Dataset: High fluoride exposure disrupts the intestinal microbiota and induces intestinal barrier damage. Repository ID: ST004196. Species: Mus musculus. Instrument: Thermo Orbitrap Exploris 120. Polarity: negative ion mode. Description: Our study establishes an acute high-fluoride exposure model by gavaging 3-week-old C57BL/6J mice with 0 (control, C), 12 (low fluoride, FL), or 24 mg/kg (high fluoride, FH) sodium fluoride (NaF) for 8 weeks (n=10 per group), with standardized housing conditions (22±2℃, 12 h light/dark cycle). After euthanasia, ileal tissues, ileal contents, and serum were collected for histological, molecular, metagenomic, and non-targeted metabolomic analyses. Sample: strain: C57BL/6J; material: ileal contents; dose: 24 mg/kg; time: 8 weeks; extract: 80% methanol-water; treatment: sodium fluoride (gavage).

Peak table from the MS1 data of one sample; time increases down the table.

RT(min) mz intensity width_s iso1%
4.94 879.5285 5.3e6 5 54
4.94 852.5464 4.6e6 4 -
4.96 799.5711 3.0e7 2 55
4.96 593.3584 1.1e7 2 37
4.96 645.3267 8.1e6 3 44
4.96 401.1998 5.7e6 6 -
4.96 469.2950 4.9e6 3 33
4.97 423.1835 3.6e7 7 25
4.97 471.2412 1.0e7 7 29
4.97 499.3065 4.9e6 3 32
4.97 437.2896 1.7e8 3 27
4.97 783.5762 3.5e7 2 53
4.97 391.2841 1.4e7 3 28
4.97 327.2169 1.3e7 3 22
4.97 491.2094 4.4e6 2 35
4.98 647.3422 1.0e7 3 40
4.99 954.7130 7.3e6 2 59
4.99 524.2984 1.5e7 27 -
5.01 527.2674 8.8e6 9 32
5.01 296.6163 5.7e6 21 -
5.01 448.3058 9.3e6 2 26
5.01 402.2310 6.6e6 10 22
5.01 501.3212 4.9e6 3 31
5.01 329.2326 4.3e6 20 21
5.03 349.2141 5.3e6 2 18
5.03 471.3106 3.8e7 3 33
5.03 520.3634 2.9e7 2 34
5.03 517.3162 1.8e7 2 37
5.04 633.3628 5.6e6 3 44
5.05 631.3475 8.9e6 5 38
5.06 499.3054 5.0e7 3 34
5.06 545.3119 6.2e6 4 -
5.06 554.3476 7.5e7 3 37
5.06 654.2727 8.2e6 3 46
5.07 962.6346 4.9e6 2 67
5.07 485.3265 4.7e6 3 32
5.07 435.2742 3.1e7 3 28
5.08 100.9334 1.8e7 4 -
5.08 529.2833 7.8e6 11 31
5.09 433.2586 7.3e6 3 26
5.09 629.3319 2.0e7 3 39
5.10 313.2376 2.1e8 2 20
5.10 413.1627 1.4e7 2 28
5.10 721.5245 1.2e7 2 44
5.10 349.2141 6.9e6 3 18
5.10 134.8943 8.9e6 15 -
5.10 627.4830 5.5e6 2 46
5.11 293.2115 5.8e6 2 17
5.11 311.2221 4.0e7 3 18
5.11 785.5551 9.8e6 2 50
5.12 471.3105 3.7e7 3 30
5.12 517.3160 3.2e7 3 34
5.12 943.6286 5.9e6 2 80
5.12 879.5973 5.3e6 3 69
5.12 707.4698 4.8e6 1 96
5.13 385.2222 6.9e6 3 12
5.14 863.6024 1.1e7 2 61
5.14 799.5713 7.1e6 3 58
5.14 437.2898 1.2e8 3 27
5.14 391.2842 5.9e7 3 27
5.14 783.5766 2.0e7 2 49
5.14 491.2098 6.4e6 3 40
5.15 467.2998 4.7e6 3 32
5.16 781.5609 8.0e6 2 59
5.16 216.8533 6.4e6 38 -
5.17 435.2743 2.0e7 3 27
5.17 463.3056 1.4e7 3 32
5.17 779.5454 4.7e6 2 49
5.18 100.9334 1.9e7 3 -
5.18 309.2065 1.6e7 3 21
5.19 415.1787 7.3e6 10 23
5.19 460.3059 5.9e6 2 29
5.20 589.2831 1.2e7 11 38
5.21 134.8944 9.6e6 2 -
5.21 144.9231 1.5e7 3 -
5.21 499.3057 8.1e6 3 38
5.22 485.2902 8.2e6 2 34
5.22 384.2746 4.6e6 3 27
5.24 631.3478 1.3e7 3 39
5.24 134.8944 1.0e7 1 -
5.25 313.2378 1.8e7 3 20
5.26 100.9334 2.1e7 5 -
5.27 451.2692 5.9e6 3 24
5.27 115.9205 5.3e6 8 -
5.28 134.8943 1.1e7 5 -
5.29 483.3110 2.1e7 2 34
5.29 529.3161 1.0e7 3 34
5.29 411.1471 7.5e6 4 -
5.29 795.5403 4.5e6 2 59
5.31 639.4102 8.1e6 3 39
5.31 382.2589 5.6e6 2 21
5.33 435.2743 1.3e7 5 27
5.34 389.2687 1.8e7 4 28
5.34 134.8943 1.0e7 9 -
5.34 701.4985 4.8e6 2 50
5.34 311.2219 2.0e8 3 20
5.34 347.1984 1.2e7 3 19
5.34 623.4517 4.8e6 2 39
5.35 469.2951 1.0e7 3 -
5.35 307.1908 4.8e6 2 19
5.36 471.3108 1.7e7 3 33
5.37 458.2901 5.3e6 5 28
5.38 398.2651 9.7e6 2 21
5.38 633.3635 4.7e6 3 38
5.39 249.1491 5.9e6 2 15
5.39 578.3262 4.8e6 3 34
5.41 359.2218 6.6e6 4 24
5.42 469.2950 1.2e7 2 34
5.42 515.3026 7.3e6 7 33
5.42 309.2064 2.1e7 2 21
5.42 115.9204 5.6e6 9 -
5.43 144.9231 1.8e7 16 -
5.43 629.3319 4.5e6 3 39
5.43 391.2842 9.1e6 3 26
5.43 479.3007 6.0e6 3 32
5.44 437.2897 1.1e8 3 29
5.44 783.5757 6.7e7 2 53
5.44 491.2096 9.8e6 2 34
5.44 400.2153 4.6e6 13 28
5.45 335.2221 7.0e6 6 -
5.45 115.9204 5.5e6 4 -
5.48 485.3264 8.0e6 2 34
5.50 100.9334 3.3e7 14 -
5.51 509.2203 7.3e6 3 38
5.51 471.3107 5.5e6 3 31
5.51 819.5527 5.1e6 3 55
5.51 437.2896 2.3e8 3 28
5.51 783.5754 2.1e8 2 54
5.51 391.2841 1.6e8 3 27
5.51 144.9231 2.8e7 2 -
5.51 427.2610 2.0e7 3 27
5.51 293.2115 1.8e7 3 18
5.51 87.0648 8.6e6 2 -
5.51 115.9204 8.0e6 2 15
5.51 863.6025 6.1e6 2 58
5.51 685.5033 6.0e6 2 43
5.51 117.9284 5.2e6 2 -
5.51 87.1763 4.7e6 2 -
5.52 491.2095 3.4e7 3 36
5.52 435.2744 5.0e6 4 30
5.52 701.4984 1.9e7 2 45
5.52 781.5608 1.0e7 2 53
5.52 409.1314 5.5e6 2 27
5.53 309.2064 4.4e7 3 17
5.53 389.2687 6.6e6 3 26
5.55 415.2804 9.6e6 2 23
5.55 847.6076 6.9e6 2 56
5.56 455.3155 4.4e7 3 32
5.56 501.3210 1.9e7 3 34
5.56 555.2410 5.2e6 2 40
5.57 317.2115 7.7e6 3 22
5.57 504.3684 5.2e6 2 33
5.58 538.3527 1.6e7 2 38
5.60 311.2221 1.7e7 3 18
5.61 144.9231 2.0e7 2 -
5.61 271.2273 7.8e6 3 17
5.62 269.1542 5.0e6 2 20
5.63 144.9231 1.9e7 1 -
5.65 452.2773 9.4e6 3 36
5.65 134.8944 7.5e6 2 -
5.67 540.3295 3.4e7 2 29
5.67 144.9231 2.1e7 2 -
5.68 101.9335 4.6e6 6 -
5.69 469.2949 2.1e7 2 33
5.69 115.9204 9.2e6 6 -
5.69 295.2269 2.9e8 3 20
5.69 591.4618 1.6e7 2 38
5.69 790.5588 8.8e6 2 51
5.69 414.1260 5.6e6 2 30
5.70 395.1520 2.5e7 2 27
5.70 134.8943 1.7e7 3 -
5.70 331.2037 1.1e7 2 19
5.70 117.9284 4.4e6 6 -
5.70 101.9335 4.9e6 4 -
5.70 542.2205 5.1e6 2 39
5.71 442.2952 2.0e7 2 29
5.72 631.3476 5.6e6 3 38
5.72 408.3109 4.7e6 2 28
5.73 343.2268 1.6e7 3 25
5.74 319.2271 1.5e7 2 21
5.74 429.2961 1.0e7 3 24
5.74 483.3109 4.4e6 3 34
5.77 455.3157 1.1e7 4 31
5.77 501.3212 8.4e6 3 34
5.78 373.2375 5.3e6 2 28
5.78 444.3109 2.1e7 2 30
5.79 544.2362 7.1e6 2 37
5.79 753.5662 4.5e6 2 59
5.79 115.9204 1.3e7 2 12
5.79 440.2797 1.2e7 2 27
5.79 117.9284 6.6e6 2 -
5.79 145.9233 4.9e6 30 -
5.79 540.2049 4.8e6 2 38
5.80 297.2427 2.1e8 3 20
5.80 397.1677 8.6e7 2 29
5.80 144.9231 4.6e7 8 -
5.80 393.1364 2.1e7 2 28
5.80 293.2116 1.9e7 3 21
5.80 333.2194 8.6e6 3 20
5.80 101.9335 7.2e6 3 -
